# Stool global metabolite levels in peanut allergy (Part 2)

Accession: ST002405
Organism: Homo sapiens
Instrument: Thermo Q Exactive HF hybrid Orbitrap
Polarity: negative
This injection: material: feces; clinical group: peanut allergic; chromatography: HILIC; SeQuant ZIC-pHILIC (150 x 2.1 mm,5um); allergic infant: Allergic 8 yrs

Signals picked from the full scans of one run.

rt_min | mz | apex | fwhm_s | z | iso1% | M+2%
14.82 | 91.0387 | 6.1e4 | 9 | - | - | -
14.82 | 233.0662 | 5.0e4 | 13 | - | - | -
14.84 | 96.9760 | 1.1e5 | 12 | - | - | -
14.84 | 288.9496 | 6.9e4 | 16 | - | - | -
14.84 | 90.9912 | 6.0e4 | 13 | - | - | -
14.84 | 89.0382 | 5.2e4 | 7 | - | - | -
14.84 | 96.9414 | 5.2e4 | 5 | - | - | -
14.84 | 297.0648 | 4.9e4 | 16 | 1 | 16 | -
14.87 | 203.0192 | 5.6e4 | 16 | - | - | -
14.87 | 182.9960 | 4.4e4 | 15 | - | - | -
14.89 | 88.9718 | 1.3e5 | 12 | - | - | -
14.89 | 241.0019 | 5.8e4 | 10 | - | - | -
14.91 | 89.0081 | 5.3e4 | 15 | - | - | -
14.95 | 238.8910 | 7.7e4 | 15 | - | - | -
14.95 | 152.9170 | 5.7e4 | 14 | - | - | -
14.97 | 174.9368 | 1.2e5 | 11 | - | - | -
14.97 | 336.8586 | 1.0e5 | 11 | - | - | -
14.97 | 195.9262 | 7.5e4 | 8 | - | - | -
14.97 | 180.9419 | 6.9e4 | 15 | - | - | -
14.97 | 249.0250 | 6.5e4 | 13 | - | - | -
14.97 | 129.0550 | 5.4e4 | 17 | - | - | -
14.97 | 456.8082 | 4.7e4 | 9 | - | - | -
14.99 | 314.8765 | 6.7e4 | 9 | - | - | -
14.99 | 90.0268 | 5.6e4 | 10 | - | - | -
14.99 | 260.8732 | 5.2e4 | 16 | - | - | -
14.99 | 97.9583 | 5.1e4 | 13 | - | - | -
14.99 | 358.8406 | 4.7e4 | 11 | - | - | -
15.01 | 318.9974 | 9.3e4 | 10 | - | - | -
15.01 | 125.0349 | 4.4e4 | 23 | - | - | -
15.03 | 114.0551 | 9.7e4 | 35 | - | - | -
15.03 | 96.9412 | 6.3e4 | 10 | - | - | -
15.03 | 131.0707 | 5.8e4 | 58 | - | - | -
15.03 | 122.0240 | 5.3e4 | 11 | - | - | -
15.03 | 93.0002 | 4.7e4 | 28 | - | - | -
15.03 | 152.9854 | 4.4e4 | 8 | - | - | -
15.05 | 96.9762 | 1.6e5 | 8 | - | - | -
15.05 | 158.9339 | 1.4e5 | 23 | - | - | -
15.05 | 173.0086 | 8.7e4 | 13 | - | - | -
15.05 | 335.1571 | 8.7e4 | 19 | - | - | -
15.05 | 133.0135 | 7.9e4 | 17 | - | - | -
15.05 | 131.0341 | 4.8e4 | 15 | - | - | -
15.07 | 115.0756 | 1.5e5 | 63 | - | - | -
15.07 | 221.0297 | 1.0e5 | 10 | 1 | 8 | -
15.07 | 232.0460 | 6.7e4 | 24 | 1 | 15 | -
15.07 | 134.9605 | 5.2e4 | 13 | - | - | -
15.14 | 117.0185 | 7.6e4 | 33 | - | - | -
15.14 | 224.9060 | 6.0e4 | 29 | - | - | -
15.18 | 121.0287 | 1.3e5 | 36 | - | - | -
15.20 | 89.0385 | 5.4e4 | 44 | - | - | -
15.22 | 125.0349 | 4.7e4 | 14 | - | - | -
15.24 | 101.0234 | 6.4e4 | 36 | - | - | -
15.29 | 87.0077 | 1.4e5 | 17 | - | - | -
15.29 | 89.0083 | 5.7e4 | 31 | - | - | -
15.29 | 131.0707 | 5.7e4 | 67 | - | - | -
15.29 | 105.9350 | 4.8e4 | 24 | - | - | -
15.31 | 117.0185 | 8.4e4 | 22 | - | - | -
15.31 | 164.0711 | 5.2e4 | 63 | - | - | -
15.33 | 197.0062 | 1.5e5 | 12 | - | - | -
15.33 | 111.0191 | 1.0e5 | 42 | - | - | -
15.33 | 134.9604 | 6.2e4 | 16 | - | - | -
15.33 | 98.0238 | 4.7e4 | 22 | - | - | -
15.36 | 174.9831 | 2.5e5 | 14 | 1 | 6 | -
15.36 | 175.0665 | 2.3e5 | 9 | 1 | 10 | -
15.36 | 89.0385 | 5.6e4 | 10 | - | - | -
15.38 | 166.0537 | 9.9e4 | 36 | - | - | -
15.38 | 80.0107 | 7.6e4 | 72 | - | - | -
15.38 | 131.0342 | 7.4e4 | 23 | - | - | -
15.38 | 218.9882 | 5.7e4 | 12 | - | - | -
15.38 | 129.0549 | 5.1e4 | 23 | - | - | -
15.40 | 175.0650 | 1.4e5 | 5 | 1 | 16 | -
15.40 | 91.0389 | 7.5e4 | 46 | - | - | -
15.40 | 171.1386 | 6.4e4 | 49 | - | - | -
15.50 | 122.9668 | 1.2e5 | 26 | - | - | -
15.53 | 129.0550 | 4.9e4 | 9 | 1 | 12 | -
15.59 | 89.0384 | 5.2e4 | 8 | - | - | -
15.63 | 121.0287 | 1.2e5 | 34 | - | - | -
15.65 | 129.0550 | 4.5e4 | 15 | - | - | -
15.72 | 114.0552 | 9.3e4 | 66 | - | - | -
15.76 | 89.0382 | 4.6e4 | 12 | - | - | -
15.78 | 117.0185 | 9.1e4 | 33 | - | - | -
15.82 | 101.0598 | 2.4e5 | 268 | - | - | -
15.84 | 121.0287 | 1.1e5 | 16 | - | - | -
15.84 | 89.0385 | 5.1e4 | 13 | - | - | -
15.87 | 90.0267 | 7.4e4 | 51 | - | - | -
15.89 | 89.0389 | 4.4e4 | 13 | - | - | -
15.91 | 115.0755 | 1.4e5 | 19 | - | - | -
15.93 | 89.0081 | 5.2e4 | 18 | - | - | -
15.95 | 101.0234 | 6.4e4 | 107 | - | - | -
15.99 | 111.0191 | 9.8e4 | 181 | - | - | -
15.99 | 129.0550 | 5.4e4 | 29 | - | - | -
16.06 | 235.9533 | 5.9e4 | 90 | - | - | -
16.23 | 89.0386 | 5.3e4 | 10 | - | - | -
16.23 | 93.0003 | 5.0e4 | 46 | - | - | -
16.25 | 117.0184 | 5.3e4 | 8 | - | - | -
16.32 | 197.0087 | 1.0e5 | 17 | 1 | 8 | -
16.34 | 263.0972 | 6.2e4 | 54 | - | - | -
16.34 | 89.0387 | 5.2e4 | 10 | - | - | -
16.36 | 281.1077 | 2.3e5 | 42 | 1 | 10 | 4
16.44 | 74.9897 | 5.3e4 | 261 | - | - | -
16.47 | 115.0756 | 1.6e5 | 301 | - | - | -
16.47 | 131.0707 | 5.0e4 | 17 | - | - | -
16.51 | 89.0080 | 4.9e4 | 10 | - | - | -
16.55 | 129.0550 | 4.7e4 | 21 | - | - | -
16.69 | 117.0185 | 6.2e4 | 40 | - | - | -
16.69 | 114.0551 | 5.4e4 | 11 | - | - | -
16.71 | 89.0083 | 5.6e4 | 13 | - | - | -
16.71 | 158.9435 | 4.8e4 | 160 | - | - | -
16.75 | 121.0287 | 1.6e5 | 45 | - | - | -
16.80 | 89.0387 | 5.3e4 | 17 | - | - | -
16.86 | 129.0549 | 4.4e4 | 25 | - | - | -
16.90 | 89.0084 | 5.5e4 | 13 | - | - | -
16.94 | 114.0552 | 7.0e4 | 46 | - | - | -
16.94 | 131.0707 | 4.6e4 | 139 | - | - | -
17.01 | 89.0386 | 5.7e4 | 5 | - | - | -
17.03 | 121.0287 | 1.3e5 | 17 | - | - | -
17.03 | 424.2301 | 1.2e5 | 19 | 1 | 16 | -
17.10 | 171.1385 | 4.9e4 | 62 | - | - | -
17.10 | 101.0236 | 4.6e4 | 8 | - | - | -
17.12 | 89.0382 | 5.1e4 | 17 | - | - | -
17.14 | 89.0080 | 5.5e4 | 15 | - | - | -
17.16 | 166.0537 | 9.4e4 | 674 | - | - | -
17.18 | 129.0549 | 4.9e4 | 17 | - | - | -
17.22 | 117.0185 | 5.7e4 | 33 | - | - | -
17.29 | 89.0389 | 5.6e4 | 8 | - | - | -
17.35 | 209.0086 | 5.6e4 | 14 | 1 | 7 | -
17.41 | 121.0287 | 1.3e5 | 36 | - | - | -
17.41 | 105.9350 | 4.9e4 | 45 | - | - | -
17.43 | 91.0389 | 7.5e4 | 135 | - | - | -
17.50 | 89.0386 | 5.7e4 | 17 | - | - | -
17.50 | 101.0235 | 5.0e4 | 15 | - | - | -
17.57 | 89.0084 | 5.9e4 | 10 | - | - | -
17.57 | 116.9277 | 4.7e4 | 15 | - | - | -
17.59 | 246.1206 | 2.7e5 | 24 | 1 | 6 | -
17.59 | 92.0206 | 6.6e4 | 200 | 1 | 8 | -
17.63 | 89.0078 | 4.7e4 | 9 | - | - | -
17.71 | 89.0083 | 5.6e4 | 5 | - | - | -
17.80 | 89.0081 | 6.0e4 | 13 | - | - | -
17.84 | 121.0286 | 1.3e5 | 8 | - | - | -
17.86 | 116.9277 | 6.2e4 | 32 | - | - | -
17.91 | 117.0184 | 5.1e4 | 44 | - | - | -
17.93 | 94.9918 | 5.3e4 | 23 | - | - | -
17.95 | 89.0084 | 5.5e4 | 6 | - | - | -
17.99 | 95.9791 | 8.5e4 | 263 | - | - | -
18.06 | 129.0550 | 4.7e4 | 58 | - | - | -
18.06 | 244.1664 | 4.3e4 | 22 | 1 | 13 | -
18.08 | 188.9388 | 3.2e5 | 216 | - | - | -
18.08 | 134.9604 | 6.3e4 | 162 | - | - | -
18.08 | 87.0077 | 6.2e4 | 139 | - | - | -
18.08 | 89.0384 | 6.0e4 | 25 | - | - | -
18.08 | 272.9217 | 4.3e4 | 191 | - | - | -
18.10 | 121.0287 | 1.4e5 | 56 | 1 | 4 | -
18.17 | 89.0084 | 5.6e4 | 8 | - | - | -
18.21 | 117.0185 | 4.3e4 | 10 | - | - | -
18.25 | 134.9604 | 6.7e4 | 18 | - | - | -
18.27 | 222.9145 | 1.1e5 | 190 | - | - | -
18.32 | 294.9035 | 8.9e4 | 182 | - | - | -
18.32 | 101.0234 | 5.7e4 | 59 | - | - | -
18.34 | 116.9277 | 5.9e4 | 42 | - | - | -
18.34 | 117.0184 | 4.9e4 | 24 | - | - | -
18.36 | 89.0388 | 5.0e4 | 8 | - | - | -
18.40 | 89.0081 | 6.0e4 | 26 | - | - | -
18.49 | 89.0085 | 4.8e4 | 5 | - | - | -
18.51 | 162.9595 | 1.7e5 | 200 | - | - | -
18.56 | 228.9316 | 1.7e5 | 208 | - | - | -
18.56 | 262.9073 | 5.0e4 | 77 | - | - | -
18.60 | 334.8961 | 5.6e4 | 77 | - | - | -
18.75 | 156.9425 | 2.0e5 | 202 | - | - | -
18.75 | 328.8789 | 5.2e4 | 80 | - | - | -
18.80 | 112.9364 | 2.0e5 | 12 | - | - | -
18.84 | 288.8865 | 4.5e4 | 74 | - | - | -
18.86 | 122.9667 | 2.1e5 | 214 | - | - | -
18.86 | 94.9918 | 6.3e4 | 46 | - | - | -
18.86 | 117.0185 | 5.1e4 | 22 | - | - | -
18.95 | 101.0234 | 5.7e4 | 35 | - | - | -
18.97 | 93.0003 | 6.2e4 | 191 | - | - | -
19.03 | 94.9919 | 7.0e4 | 33 | - | - | -
19.05 | 89.0382 | 5.8e4 | 13 | - | - | -
19.12 | 131.0706 | 5.2e4 | 15 | - | - | -
19.15 | 145.0664 | 9.5e4 | 8 | - | - | -
19.15 | 87.0077 | 6.0e4 | 130 | - | - | -
19.15 | 124.9723 | 5.6e4 | 18 | - | - | -
19.19 | 145.0655 | 1.4e5 | 5 | - | - | -
19.19 | 90.0267 | 1.1e5 | 265 | - | - | -
19.19 | 89.0081 | 6.8e4 | 11 | - | - | -
19.21 | 174.9854 | 5.0e4 | 53 | - | - | -
19.23 | 129.0549 | 6.2e4 | 17 | - | - | -
19.23 | 80.0107 | 6.1e4 | 109 | - | - | -
19.23 | 98.0237 | 4.6e4 | 31 | - | - | -
19.25 | 157.1228 | 1.9e5 | 353 | 1 | 10 | -
19.25 | 219.0660 | 1.0e5 | 30 | 1 | 5 | -
19.25 | 319.0633 | 8.1e4 | 25 | - | - | -
19.25 | 419.1499 | 6.0e4 | 22 | 1 | 18 | -
19.27 | 153.1118 | 1.6e5 | 19 | - | - | -
19.27 | 121.0286 | 1.5e5 | 61 | - | - | -
19.27 | 171.1384 | 8.0e4 | 67 | - | - | -
19.27 | 114.0551 | 6.7e4 | 9 | - | - | -
19.27 | 105.9350 | 4.9e4 | 19 | - | - | -
19.27 | 96.9763 | 4.5e4 | 7 | - | - | -
19.29 | 91.0389 | 8.8e4 | 129 | - | - | -
19.29 | 146.0946 | 6.3e4 | 19 | - | - | -
19.31 | 145.1283 | 1.8e5 | 12 | 1 | 6 | -
19.33 | 313.1856 | 1.9e5 | 22 | - | - | -
19.33 | 230.0755 | 1.6e5 | 30 | - | - | -
19.33 | 251.0623 | 1.5e5 | 29 | 1 | 8 | -
19.33 | 291.0551 | 9.2e4 | 35 | - | - | -
19.33 | 117.0184 | 6.0e4 | 48 | - | - | -
19.35 | 89.0084 | 7.1e4 | 16 | - | - | -
19.35 | 169.0976 | 4.5e4 | 33 | - | - | -
19.37 | 74.9896 | 7.6e4 | 284 | - | - | -
19.39 | 145.1291 | 1.6e5 | 9 | - | - | -
19.39 | 145.0667 | 1.2e5 | 10 | - | - | -
19.39 | 131.0707 | 4.8e4 | 97 | - | - | -
19.39 | 93.0179 | 4.6e4 | 22 | - | - | -
19.39 | 96.9762 | 4.3e4 | 8 | - | - | -
19.41 | 129.0549 | 5.7e4 | 12 | - | - | -
19.41 | 114.0551 | 5.0e4 | 28 | - | - | -
19.45 | 76.9689 | 4.5e4 | 14 | - | - | -
19.49 | 89.0385 | 6.7e4 | 6 | - | - | -
19.49 | 357.0267 | 6.0e4 | 46 | - | - | -
19.49 | 285.0381 | 5.1e4 | 36 | - | - | -
19.51 | 164.0711 | 4.4e4 | 74 | - | - | -
19.55 | 89.0085 | 5.9e4 | 10 | - | - | -
19.55 | 89.0394 | 4.7e4 | 5 | - | - | -
19.55 | 117.0185 | 4.5e4 | 26 | - | - | -
19.57 | 95.9791 | 7.2e4 | 44 | - | - | -
19.60 | 89.0080 | 6.3e4 | 9 | - | - | -
19.60 | 129.0549 | 5.6e4 | 44 | 1 | 10 | -
19.73 | 94.9919 | 7.6e4 | 26 | - | - | -
19.73 | 89.0387 | 6.0e4 | 6 | - | - | -
19.79 | 89.0084 | 6.1e4 | 11 | - | - | -
19.85 | 89.0079 | 5.1e4 | 5 | - | - | -
19.85 | 101.0234 | 4.9e4 | 51 | - | - | -
19.96 | 129.0551 | 4.9e4 | 15 | - | - | -
19.99 | 121.0287 | 1.5e5 | 108 | - | - | -
19.99 | 114.0551 | 4.9e4 | 14 | - | - | -
20.03 | 94.9919 | 7.8e4 | 5 | - | - | -
20.05 | 89.0388 | 6.3e4 | 16 | - | - | -
20.12 | 95.9791 | 8.4e4 | 361 | - | - | -
20.14 | 114.0552 | 4.6e4 | 22 | - | - | -
20.22 | 172.9574 | 1.7e5 | 448 | - | - | -
20.22 | 96.9763 | 4.3e4 | 38 | - | - | -
20.25 | 89.0384 | 6.2e4 | 20 | - | - | -
20.27 | 195.0858 | 6.8e4 | 27 | - | - | -
20.31 | 89.0082 | 6.4e4 | 10 | - | - | -
20.31 | 101.0234 | 5.1e4 | 14 | - | - | -
20.37 | 91.0388 | 6.0e4 | 9 | - | - | -
20.52 | 101.0234 | 4.7e4 | 23 | - | - | -
20.54 | 94.9919 | 9.9e4 | 23 | - | - | -
20.59 | 145.0977 | 1.1e5 | 35 | 1 | 6 | -
20.59 | 89.0085 | 6.1e4 | 18 | - | - | -
20.61 | 89.0387 | 6.4e4 | 19 | - | - | -
20.67 | 89.0382 | 6.1e4 | 5 | - | - | -
20.67 | 117.0185 | 5.1e4 | 26 | - | - | -
20.71 | 89.0080 | 6.6e4 | 21 | - | - | -
20.75 | 89.0384 | 6.0e4 | 5 | - | - | -
20.75 | 105.9350 | 5.0e4 | 22 | - | - | -
20.80 | 134.9604 | 8.4e4 | 146 | - | - | -
20.82 | 89.0390 | 5.8e4 | 7 | - | - | -
20.93 | 80.0107 | 4.5e4 | 17 | - | - | -
20.95 | 89.0383 | 6.1e4 | 14 | - | - | -
21.01 | 111.0191 | 6.9e4 | 21 | - | - | -
21.01 | 89.0081 | 6.5e4 | 14 | - | - | -
21.08 | 89.0385 | 5.7e4 | 5 | - | - | -
21.10 | 129.0550 | 5.3e4 | 32 | 1 | 9 | -
21.12 | 101.0234 | 5.3e4 | 46 | - | - | -
21.24 | 89.0385 | 6.7e4 | 21 | - | - | -
21.24 | 89.0078 | 5.1e4 | 8 | - | - | -
21.33 | 89.0086 | 5.7e4 | 7 | - | - | -
21.33 | 89.0389 | 5.4e4 | 5 | - | - | -
21.33 | 93.0178 | 4.6e4 | 18 | - | - | -
21.39 | 111.0191 | 6.9e4 | 65 | - | - | -
21.42 | 117.0185 | 4.4e4 | 65 | - | - | -
21.44 | 122.9667 | 2.1e5 | 245 | - | - | -
21.54 | 129.0550 | 4.6e4 | 17 | - | - | -
21.57 | 114.0552 | 4.4e4 | 16 | - | - | -
21.59 | 91.0388 | 6.7e4 | 13 | - | - | -
21.61 | 101.0234 | 4.4e4 | 34 | - | - | -
21.64 | 87.0077 | 6.6e4 | 414 | - | - | -
21.68 | 89.0083 | 6.7e4 | 21 | - | - | -
21.74 | 145.0976 | 5.7e4 | 35 | - | - | -
21.81 | 129.0549 | 5.2e4 | 48 | - | - | -
21.83 | 89.0078 | 4.9e4 | 5 | - | - | -
22.05 | 91.0386 | 5.3e4 | 9 | - | - | -
22.07 | 89.0384 | 6.7e4 | 7 | - | - | -
22.07 | 89.0078 | 4.8e4 | 5 | - | - | -
22.07 | 93.0178 | 4.7e4 | 16 | - | - | -
22.09 | 101.0234 | 4.6e4 | 13 | - | - | -
22.16 | 89.0083 | 6.8e4 | 8 | - | - | -
22.24 | 145.0977 | 4.3e4 | 37 | - | - | -
22.27 | 92.0205 | 7.7e4 | 461 | - | - | -
22.27 | 76.9689 | 4.7e4 | 220 | - | - | -
22.27 | 93.0179 | 4.4e4 | 13 | - | - | -
22.31 | 91.0388 | 7.3e4 | 50 | - | - | -
22.31 | 111.0191 | 7.2e4 | 67 | - | - | -
22.44 | 89.0085 | 5.9e4 | 9 | - | - | -
22.46 | 89.0385 | 6.5e4 | 26 | - | - | -
22.53 | 115.0755 | 1.4e5 | 334 | - | - | -
22.55 | 89.0081 | 6.5e4 | 8 | - | - | -
22.62 | 117.0185 | 4.3e4 | 32 | - | - | -
22.71 | 129.0549 | 4.9e4 | 43 | 1 | 6 | -
22.73 | 89.0083 | 6.9e4 | 13 | - | - | -
22.81 | 89.0079 | 6.3e4 | 11 | - | - | -
22.84 | 93.0178 | 5.0e4 | 20 | - | - | -
22.88 | 89.0386 | 6.9e4 | 21 | - | - | -
22.97 | 89.0083 | 6.9e4 | 5 | - | - | -
23.10 | 129.0550 | 5.4e4 | 66 | - | - | -
23.19 | 89.0382 | 6.4e4 | 9 | - | - | -
23.21 | 116.9277 | 4.3e4 | 33 | - | - | -
23.23 | 89.0389 | 4.5e4 | 6 | - | - | -
23.25 | 101.0234 | 4.6e4 | 79 | - | - | -
23.29 | 89.0385 | 6.9e4 | 6 | - | - | -
23.31 | 117.0185 | 4.5e4 | 27 | - | - | -
23.34 | 90.0267 | 1.2e5 | 178 | - | - | -
23.40 | 222.9146 | 2.0e5 | 292 | - | - | -
23.40 | 93.0003 | 8.3e4 | 416 | - | - | -
23.42 | 235.9041 | 6.2e4 | 234 | - | - | -
23.49 | 91.0388 | 8.2e4 | 40 | - | - | -
23.51 | 262.9073 | 8.1e4 | 321 | - | - | -
23.51 | 89.0086 | 6.9e4 | 13 | - | - | -
23.57 | 111.0191 | 6.4e4 | 38 | - | - | -
23.60 | 89.0383 | 7.4e4 | 8 | - | - | -
23.66 | 89.0080 | 7.2e4 | 14 | - | - | -
23.68 | 122.9667 | 1.9e5 | 14 | - | - | -
23.79 | 122.9667 | 1.7e5 | 28 | - | - | -
23.79 | 91.0388 | 7.2e4 | 41 | - | - | -
23.79 | 89.0385 | 7.1e4 | 21 | - | - | -
24.03 | 89.0081 | 7.2e4 | 20 | - | - | -
24.10 | 117.0185 | 4.5e4 | 29 | - | - | -
24.12 | 134.9604 | 1.4e5 | 214 | - | - | -
24.12 | 129.0550 | 5.7e4 | 14 | - | - | -
24.14 | 89.0086 | 4.6e4 | 9 | - | - | -
24.23 | 89.0387 | 7.3e4 | 18 | - | - | -
24.32 | 91.0389 | 7.3e4 | 35 | - | - | -
24.36 | 255.9006 | 6.5e4 | 240 | - | - | -
24.38 | 89.0081 | 7.4e4 | 27 | - | - | -
24.40 | 101.0234 | 4.6e4 | 22 | - | - | -
24.43 | 93.0178 | 4.6e4 | 43 | - | - | -
24.45 | 89.0382 | 6.9e4 | 16 | - | - | -
24.55 | 134.9604 | 1.3e5 | 23 | - | - | -
24.60 | 308.8828 | 4.8e4 | 232 | - | - | -
24.62 | 288.8866 | 1.1e5 | 258 | - | - | -
24.66 | 89.0390 | 6.2e4 | 9 | - | - | -
24.66 | 111.0191 | 6.0e4 | 55 | - | - | -
24.66 | 94.9632 | 4.5e4 | 20 | - | - | -
24.73 | 89.0084 | 7.7e4 | 13 | - | - | -
24.73 | 341.8683 | 4.6e4 | 108 | - | - | -
24.79 | 101.0234 | 4.8e4 | 25 | - | - | -
24.82 | 117.0185 | 5.6e4 | 25 | - | - | -
24.88 | 89.0080 | 7.4e4 | 7 | - | - | -
24.88 | 89.0381 | 4.5e4 | 8 | - | - | -
24.95 | 328.8790 | 9.3e4 | 331 | - | - | -
24.95 | 101.0233 | 4.9e4 | 19 | - | - | -
24.97 | 91.0388 | 7.2e4 | 13 | - | - | -
25.01 | 89.0388 | 7.2e4 | 18 | - | - | -
25.07 | 89.0084 | 7.5e4 | 18 | - | - | -
25.10 | 117.0185 | 4.4e4 | 12 | - | - | -
25.23 | 117.0184 | 4.3e4 | 24 | - | - | -
25.25 | 238.9125 | 5.2e4 | 104 | - | - | -
25.27 | 89.0383 | 8.1e4 | 10 | - | - | -
25.27 | 91.0388 | 7.5e4 | 14 | - | - | -
25.29 | 129.0549 | 5.7e4 | 38 | - | - | -
25.36 | 111.0191 | 6.6e4 | 40 | - | - | -
25.38 | 89.0389 | 6.3e4 | 9 | - | - | -
25.42 | 89.0385 | 8.2e4 | 18 | - | - | -
25.44 | 92.0205 | 7.3e4 | 80 | - | - | -
25.51 | 89.0083 | 8.1e4 | 13 | - | - | -
25.51 | 100.9665 | 5.0e4 | 18 | - | - | -
25.57 | 311.8912 | 9.3e4 | 118 | - | - | -
25.62 | 417.8553 | 6.1e4 | 101 | 1 | 13 | -
25.62 | 101.0234 | 4.4e4 | 15 | - | - | -
25.64 | 89.0383 | 8.3e4 | 15 | - | - | -
25.66 | 89.0078 | 6.6e4 | 11 | - | - | -
25.70 | 291.8950 | 1.4e5 | 127 | - | - | -
25.70 | 364.8731 | 8.1e4 | 116 | - | - | -
25.70 | 93.0178 | 4.4e4 | 40 | - | - | -
25.72 | 134.9604 | 1.3e5 | 56 | - | - | -
25.77 | 89.0082 | 8.2e4 | 20 | - | - | -
25.77 | 111.0191 | 6.7e4 | 70 | - | - | -
25.81 | 100.9661 | 5.2e4 | 10 | - | - | -
25.83 | 344.8769 | 1.0e5 | 124 | - | - | -
25.83 | 500.8150 | 5.1e4 | 128 | - | - | -
25.85 | 101.0026 | 5.0e4 | 48 | - | - | -
25.87 | 117.0185 | 4.3e4 | 22 | - | - | -
25.89 | 89.0389 | 7.1e4 | 8 | - | - | -
25.89 | 89.0085 | 6.8e4 | 9 | - | - | -
25.89 | 101.0032 | 4.8e4 | 8 | - | - | -
25.91 | 101.0234 | 4.6e4 | 13 | - | - | -
25.96 | 171.1385 | 5.5e4 | 203 | 1 | 8 | -
25.98 | 397.8588 | 7.4e4 | 114 | - | - | -
25.98 | 101.0025 | 5.7e4 | 8 | - | - | -
26.00 | 129.0549 | 5.5e4 | 21 | - | - | -
26.04 | 93.0178 | 5.1e4 | 39 | - | - | -
26.11 | 89.0385 | 8.6e4 | 23 | - | - | -
26.11 | 101.0233 | 5.1e4 | 14 | - | - | -
26.11 | 101.9798 | 4.6e4 | 50 | - | - | -
26.13 | 484.8501 | 5.1e4 | 80 | - | - | -
26.15 | 506.8320 | 7.9e4 | 43 | - | - | -
26.15 | 440.8603 | 6.7e4 | 97 | - | - | -
26.15 | 117.0184 | 4.3e4 | 16 | - | - | -
26.17 | 174.9853 | 4.4e4 | 31 | - | - | -
